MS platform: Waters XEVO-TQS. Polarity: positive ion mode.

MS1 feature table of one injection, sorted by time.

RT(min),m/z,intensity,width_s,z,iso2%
14.80,304.668,2.9e6,19,-,-
14.80,117.665,2.7e6,47,-,-
14.80,667.360,2.7e6,19,-,-
14.80,117.601,2.0e6,22,-,-
14.80,666.976,1.6e6,28,-,-
14.80,667.104,1.5e6,22,-,-
14.80,361.130,1.3e6,38,-,-
14.80,334.307,1.2e6,25,-,-
14.80,361.002,1.1e6,66,-,-
14.85,721.639,1.6e6,22,-,-
14.85,667.296,1.2e6,19,-,-
14.85,742.057,1.1e6,16,-,-
14.85,368.428,9.2e5,13,-,-
14.91,721.255,3.0e6,19,-,-
14.91,721.319,2.6e6,19,-,-
14.91,695.652,2.2e6,25,-,-
14.91,333.667,2.0e6,32,-,-
14.91,722.023,1.5e6,19,-,-
14.91,721.831,1.4e6,16,-,-
14.91,666.912,1.4e6,19,-,-
14.91,361.258,1.4e6,35,-,-
14.91,334.179,1.3e6,22,-,-
14.96,756.139,3.4e6,54,-,-
14.96,721.191,3.0e6,22,-,-
14.96,721.127,2.6e6,22,-,-
14.96,756.779,2.5e6,22,-,-
14.96,305.052,2.4e6,28,-,-
14.96,721.063,2.2e6,16,-,-
14.96,720.871,2.0e6,16,-,-
14.96,695.396,1.9e6,19,-,-
14.96,722.215,1.9e6,13,-,-
14.96,721.383,1.8e6,22,-,-
14.96,695.588,1.7e6,22,-,-
14.96,761.259,1.7e6,25,-,-
14.96,695.140,1.3e6,19,-,-
15.01,783.405,5.1e6,41,-,-
15.01,798.575,4.7e6,38,-,-
15.01,783.341,4.4e6,41,-,-
15.01,798.383,4.2e6,41,-,-
15.01,798.063,4.2e6,47,-,-
15.01,783.725,3.8e6,38,-,-
15.01,756.715,3.1e6,44,-,-
15.01,756.331,3.0e6,60,-,-
15.01,695.268,2.9e6,16,-,-
15.01,756.075,2.9e6,22,-,-
15.01,757.675,2.6e6,22,-,-
15.01,756.011,2.6e6,60,-,-
15.01,756.907,2.2e6,19,-,-
15.01,721.447,1.9e6,22,-,-
15.01,305.436,1.8e6,19,-,-
15.01,850.100,1.7e6,19,-,-
15.06,755.947,4.3e6,22,-,-
15.06,756.267,3.8e6,38,-,-
15.06,756.203,3.1e6,47,-,-
15.06,720.999,3.0e6,19,-,-
15.06,756.587,2.8e6,51,-,-
15.06,757.547,2.2e6,19,-,-
15.12,783.213,4.3e6,44,-,-
15.12,797.999,4.2e6,41,-,-
15.12,757.227,4.0e6,22,-,-
15.12,756.523,3.0e6,44,-,-
15.12,756.971,2.9e6,28,-,-
15.12,757.483,2.6e6,28,-,-
15.12,757.419,2.6e6,25,-,-
15.12,757.099,2.1e6,28,-,-
15.12,755.883,2.1e6,44,-,-
15.17,797.743,6.3e6,35,-,-
15.17,782.317,6.1e6,41,-,-
15.17,797.807,5.9e6,38,-,-
15.17,797.935,5.8e6,38,-,-
15.17,782.189,5.8e6,38,-,-
15.17,784.494,5.4e6,28,-,-
15.17,808.432,5.3e6,19,-,-
15.17,797.871,5.3e6,32,-,-
15.17,782.637,5.2e6,41,-,-
15.17,809.136,4.7e6,44,-,-
15.17,783.085,4.7e6,38,-,-
15.17,798.319,4.6e6,41,-,-
15.17,783.469,4.6e6,44,-,-
15.17,783.277,4.6e6,47,-,-
15.17,784.429,4.6e6,47,-,-
15.17,783.149,4.5e6,41,-,-
15.17,808.112,4.4e6,38,-,-
15.17,798.255,4.3e6,41,-,-
15.17,798.127,4.1e6,38,-,-
15.17,798.511,4.0e6,41,-,-
15.17,783.597,4.0e6,41,-,-
15.17,798.767,3.9e6,32,-,-
15.17,783.789,3.9e6,35,-,-
15.17,784.750,3.5e6,28,-,-
15.17,808.944,3.4e6,41,-,-
15.17,764.524,3.3e6,25,-,-
15.17,808.688,3.2e6,35,-,-
15.17,783.917,3.1e6,41,-,-
15.17,785.134,3.1e6,35,-,-
15.17,764.587,2.7e6,13,-,-
15.17,812.336,2.7e6,41,-,-
15.17,763.371,2.6e6,35,-,-
15.17,761.451,2.6e6,32,-,-
15.17,789.486,2.4e6,16,-,-
15.17,770.668,2.4e6,22,-,-
15.17,757.611,2.1e6,28,-,-
15.22,795.823,6.0e6,25,-,-
15.22,784.558,5.5e6,28,-,-
15.22,784.302,5.0e6,38,-,-
15.22,784.110,4.9e6,32,-,-
15.22,783.533,4.9e6,41,-,-
15.22,808.240,4.8e6,32,-,-
15.22,782.957,4.7e6,32,-,-
15.22,783.021,4.7e6,44,-,-
15.22,809.200,4.6e6,44,-,-
15.22,784.237,4.5e6,35,-,-
15.22,809.264,4.5e6,44,-,-
15.22,808.176,4.4e6,32,-,-
15.22,811.120,4.4e6,32,-,-
15.22,784.621,4.3e6,32,-,-
15.22,784.365,4.3e6,32,-,-
15.22,784.045,4.2e6,35,-,-
15.22,821.233,4.2e6,35,-,-
15.22,798.447,4.2e6,41,-,-
15.22,811.568,4.1e6,32,-,-
15.22,808.368,4.1e6,32,-,-
15.22,808.560,4.1e6,38,-,-
15.22,798.191,4.1e6,44,-,-
15.22,826.162,4.1e6,25,-,-
15.22,811.504,4.1e6,35,-,-
15.22,808.496,4.0e6,38,-,-
15.22,785.326,4.0e6,25,-,-
15.22,809.328,4.0e6,47,-,-
15.22,764.203,3.9e6,25,-,-
15.22,783.853,3.9e6,35,-,-
15.22,809.648,3.9e6,47,-,-
15.22,785.198,3.9e6,32,-,-
15.22,782.829,3.8e6,41,-,-
15.22,809.840,3.8e6,38,-,-
15.22,768.492,3.8e6,44,-,-
15.22,783.661,3.7e6,35,-,-
15.22,808.624,3.7e6,25,-,-
15.22,811.056,3.6e6,38,-,-
15.22,764.331,3.6e6,19,-,-
15.22,826.545,3.6e6,47,-,-
15.22,785.582,3.6e6,25,-,-
15.22,809.520,3.5e6,47,-,-
15.22,807.856,3.5e6,32,-,-
15.22,808.816,3.5e6,35,-,-
15.22,763.435,3.5e6,25,-,-
15.22,798.703,3.4e6,35,-,-
15.22,770.284,3.4e6,19,-,-
15.22,810.864,3.4e6,28,-,-
15.22,798.639,3.3e6,47,-,-
15.22,784.686,3.3e6,35,-,-
15.22,785.454,3.3e6,32,-,-
15.22,811.696,3.3e6,44,-,-
15.22,811.632,3.2e6,41,-,-
15.22,783.981,3.2e6,47,-,-
15.22,770.604,3.2e6,25,-,-
15.22,768.108,3.1e6,38,-,-
15.22,763.499,3.1e6,19,-,-
15.22,808.752,3.1e6,38,-,-
15.22,809.776,3.1e6,51,-,-
15.22,770.220,3.1e6,35,-,-
15.22,826.481,3.0e6,41,-,-
15.22,770.412,3.0e6,32,-,-
15.22,768.684,2.9e6,28,-,-
15.22,764.075,2.8e6,22,-,-
15.22,826.610,2.7e6,35,-,-
15.22,812.208,2.7e6,51,-,-
15.22,764.651,2.6e6,13,-,-
15.22,757.355,2.6e6,38,-,-
15.22,812.720,2.6e6,22,-,-
15.22,769.324,2.5e6,41,-,-
15.22,764.395,2.5e6,25,-,-
15.22,799.279,2.5e6,32,-,-
15.22,755.051,2.3e6,41,-,-
15.22,762.923,2.1e6,32,-,-
15.22,770.092,2.1e6,32,-,-
15.28,824.817,6.0e6,22,-,-
15.28,823.857,6.0e6,35,-,-
15.28,795.567,5.9e6,32,-,-
15.28,825.009,5.7e6,38,-,-
15.28,825.713,5.7e6,22,-,-
15.28,821.361,5.4e6,28,-,-
15.28,823.729,5.3e6,41,-,-
15.28,821.041,5.3e6,28,-,-
15.28,810.928,5.2e6,28,-,-
15.28,821.873,5.2e6,25,-,-
15.28,810.160,5.0e6,38,-,-
15.28,821.553,4.8e6,28,-,-
15.28,811.440,4.8e6,51,-,-
15.28,810.672,4.7e6,35,-,-
15.28,811.376,4.7e6,35,-,-
15.28,766.956,4.7e6,22,-,-
15.28,810.480,4.6e6,32,-,-
15.28,809.904,4.6e6,22,-,-
15.28,808.304,4.6e6,38,-,-
15.28,821.809,4.5e6,22,-,-
15.28,825.970,4.3e6,35,-,-
15.28,826.097,4.3e6,19,-,-
15.28,810.288,4.2e6,44,-,-
15.28,810.992,4.2e6,35,-,-
15.28,809.968,4.2e6,41,-,-
15.28,781.869,4.2e6,35,-,-
15.28,808.880,4.1e6,22,-,-
15.28,809.008,4.0e6,47,-,-
15.28,821.105,4.0e6,28,-,-
15.28,769.132,4.0e6,32,-,-
15.28,820.913,3.9e6,25,-,-
15.28,784.173,3.9e6,35,-,-
15.28,764.139,3.8e6,16,-,-
15.28,826.033,3.8e6,19,-,-
15.28,785.262,3.8e6,38,-,-
15.28,821.169,3.7e6,38,-,-
15.28,781.613,3.7e6,28,-,-
15.28,810.608,3.7e6,47,-,-
15.28,826.418,3.6e6,32,-,-
15.28,785.518,3.6e6,35,-,-
15.28,785.070,3.5e6,35,-,-
15.28,785.006,3.5e6,25,-,-
15.28,820.977,3.5e6,28,-,-
15.28,769.580,3.5e6,32,-,-
15.28,360.554,3.5e6,89,-,-
15.28,768.044,3.4e6,32,-,-
15.28,826.226,3.4e6,35,-,-
15.28,768.172,3.4e6,38,-,-
15.28,738.089,3.4e6,19,-,-
15.28,764.011,3.4e6,19,-,-
15.28,785.390,3.3e6,28,-,-
15.28,768.428,3.3e6,60,-,-
15.28,763.307,3.3e6,22,-,-
15.28,812.080,3.2e6,28,-,-
15.28,769.708,3.1e6,19,-,-
15.28,764.459,3.1e6,19,-,-
15.28,793.454,3.1e6,22,-,-
15.28,811.952,3.0e6,35,-,-
15.28,754.538,3.0e6,44,-,-
15.28,769.516,3.0e6,35,-,-
15.28,784.942,2.9e6,41,-,-
15.28,769.388,2.8e6,28,-,-
15.28,769.644,2.8e6,22,-,-
15.28,768.748,2.8e6,44,-,-
15.28,784.878,2.8e6,35,-,-
15.28,780.333,2.7e6,25,-,-
15.28,766.124,2.7e6,19,-,-
15.28,771.180,2.7e6,19,-,-
15.28,768.876,2.6e6,28,-,-
15.28,812.528,2.5e6,32,-,-
15.28,812.784,2.4e6,38,-,-
15.28,763.627,2.4e6,25,-,-
15.28,770.028,2.3e6,28,-,-
15.28,794.670,2.2e6,25,-,-
15.28,767.916,2.2e6,41,-,-
15.28,799.535,2.2e6,41,-,-
15.28,769.772,1.9e6,22,-,-
15.33,795.183,6.2e6,25,-,-
15.33,823.985,6.1e6,38,-,-
15.33,795.247,5.9e6,32,-,-
15.33,825.521,5.7e6,22,-,-
15.33,795.439,5.6e6,32,-,-
15.33,810.544,5.3e6,28,-,-
15.33,767.212,5.2e6,22,-,-
15.33,821.425,4.8e6,28,-,-
15.33,781.357,4.8e6,22,-,-
15.33,825.777,4.6e6,32,-,-
15.33,811.312,4.6e6,38,-,-
15.33,767.276,4.6e6,19,-,-
15.33,808.048,4.6e6,32,-,-
15.33,781.485,4.6e6,25,-,-
15.33,809.392,4.5e6,47,-,-
15.33,781.101,4.5e6,25,-,-
15.33,811.184,4.4e6,32,-,-
15.33,811.248,4.4e6,28,-,-
15.33,821.297,4.3e6,28,-,-
15.33,780.973,4.2e6,19,-,-
15.33,767.532,4.1e6,28,-,-
15.33,810.096,4.1e6,44,-,-
15.33,821.745,4.0e6,28,-,-
15.33,810.736,4.0e6,32,-,-
15.33,793.006,3.9e6,19,-,-
15.33,807.984,3.8e6,35,-,-
15.33,754.218,3.7e6,38,-,-
15.33,784.813,3.6e6,32,-,-
15.33,821.681,3.6e6,32,-,-
15.33,769.196,3.6e6,25,-,-
15.33,793.390,3.5e6,22,-,-
15.33,754.090,3.5e6,28,-,-
15.33,754.282,3.4e6,16,-,-
15.33,825.905,3.3e6,41,-,-
15.33,821.489,3.2e6,28,-,-
15.33,756.459,3.2e6,44,-,-
15.33,769.260,3.1e6,35,-,-
15.33,767.980,3.1e6,38,-,-
15.33,826.354,3.1e6,44,-,-
15.33,807.664,3.1e6,28,-,-
15.33,793.198,3.1e6,32,-,-
15.33,794.351,3.0e6,28,-,-
15.33,798.831,3.0e6,38,-,-
15.33,812.272,3.0e6,47,-,-
15.33,811.824,2.8e6,35,-,-
15.33,826.674,2.8e6,19,-,-
15.33,812.400,2.7e6,38,-,-
15.33,837.235,2.6e6,41,-,-
15.33,785.646,2.6e6,28,-,-
15.33,790.510,2.6e6,22,-,-
15.33,753.450,2.5e6,25,-,-
15.33,740.393,2.5e6,32,-,-
15.33,755.435,2.5e6,28,-,-
15.33,779.117,2.5e6,16,-,-
15.33,780.461,2.5e6,16,-,-
15.33,812.464,2.5e6,32,-,-
15.33,766.764,2.3e6,19,-,-
15.33,305.116,2.3e6,32,-,-
15.33,770.540,2.3e6,38,-,-
15.33,755.371,2.3e6,28,-,-
15.33,798.959,2.3e6,35,-,-
15.33,786.478,2.2e6,25,-,-
15.33,799.407,2.2e6,51,-,-
15.33,850.036,2.2e6,25,-,-
15.33,792.942,2.2e6,16,-,-
15.33,764.716,2.2e6,19,-,-
15.33,359.786,2.1e6,70,-,-
15.33,799.087,2.1e6,38,-,-
15.33,812.848,2.0e6,22,-,-
15.38,795.055,6.2e6,32,-,-
15.38,794.991,5.8e6,28,-,-
15.38,794.927,5.8e6,28,-,-
15.38,825.073,5.7e6,32,-,-
15.38,795.695,5.1e6,28,-,-
15.38,795.759,5.0e6,28,-,-
15.38,767.404,4.9e6,22,-,-
15.38,767.468,4.7e6,25,-,-
15.38,767.084,4.6e6,19,-,-
15.38,781.933,4.6e6,70,-,-
15.38,781.037,4.6e6,22,-,-
15.38,794.863,4.6e6,35,-,-
15.38,781.165,4.5e6,19,-,-
15.38,781.421,4.4e6,32,-,-
15.38,807.216,4.3e6,22,-,-
15.38,811.760,4.2e6,35,-,-
15.38,768.236,4.2e6,41,-,-
15.38,781.677,4.1e6,19,-,-
15.38,807.536,4.1e6,19,-,-
15.38,767.340,4.0e6,25,-,-
15.38,767.660,4.0e6,22,-,-
15.38,781.229,4.0e6,28,-,-
15.38,807.280,3.9e6,32,-,-
15.38,767.724,3.8e6,22,-,-
15.38,793.326,3.8e6,22,-,-
15.38,807.344,3.7e6,22,-,-
15.38,807.920,3.7e6,28,-,-
15.38,807.600,3.7e6,25,-,-
15.38,809.072,3.7e6,44,-,-
15.38,754.154,3.6e6,32,-,-
15.38,754.346,3.5e6,25,-,-
15.38,767.596,3.5e6,19,-,-
15.38,793.070,3.5e6,19,-,-
15.38,767.148,3.4e6,28,-,-
15.38,768.620,3.3e6,41,-,-
15.38,807.024,3.3e6,22,-,-
15.38,768.300,3.2e6,70,-,-
15.38,769.004,3.2e6,35,-,-
15.38,794.159,3.2e6,35,-,-
15.38,767.852,3.1e6,35,-,-
15.38,799.343,3.1e6,41,-,-
15.38,812.144,3.1e6,22,-,-
15.38,740.201,3.0e6,16,-,-
15.38,766.380,3.0e6,16,-,-
15.38,768.940,2.9e6,32,-,-
15.38,794.799,2.9e6,32,-,-
15.38,793.838,2.8e6,22,-,-
15.38,799.215,2.8e6,35,-,-
15.38,781.741,2.8e6,47,-,-
15.38,766.316,2.8e6,13,-,-
15.38,793.262,2.8e6,22,-,-
15.38,807.728,2.8e6,19,-,-
15.38,766.444,2.7e6,47,-,-
15.38,835.378,2.7e6,44,-,-
15.38,812.016,2.7e6,44,-,-
15.38,794.286,2.6e6,32,-,-
15.38,754.410,2.6e6,19,-,-
15.38,806.960,2.5e6,25,-,-
15.38,740.137,2.4e6,25,-,-
15.38,780.013,2.3e6,16,-,-
15.38,813.296,2.2e6,19,-,-
15.38,786.222,2.2e6,19,-,-
15.38,780.845,2.2e6,28,-,-
15.38,755.243,2.0e6,22,-,-
15.43,781.293,5.8e6,25,-,-
15.43,781.549,5.6e6,19,-,-
15.43,809.712,4.5e6,47,-,-
15.43,825.841,4.2e6,35,-,-
15.43,809.584,4.2e6,44,-,-
15.43,807.152,4.1e6,32,-,-
15.43,807.472,4.1e6,19,-,-
15.43,809.456,3.9e6,47,-,-
15.43,781.805,3.8e6,35,-,-
15.43,766.188,3.5e6,25,-,-
15.43,794.094,3.4e6,38,-,-
15.43,756.395,3.3e6,44,-,-
15.43,807.088,3.2e6,32,-,-
15.43,754.474,3.2e6,51,-,-
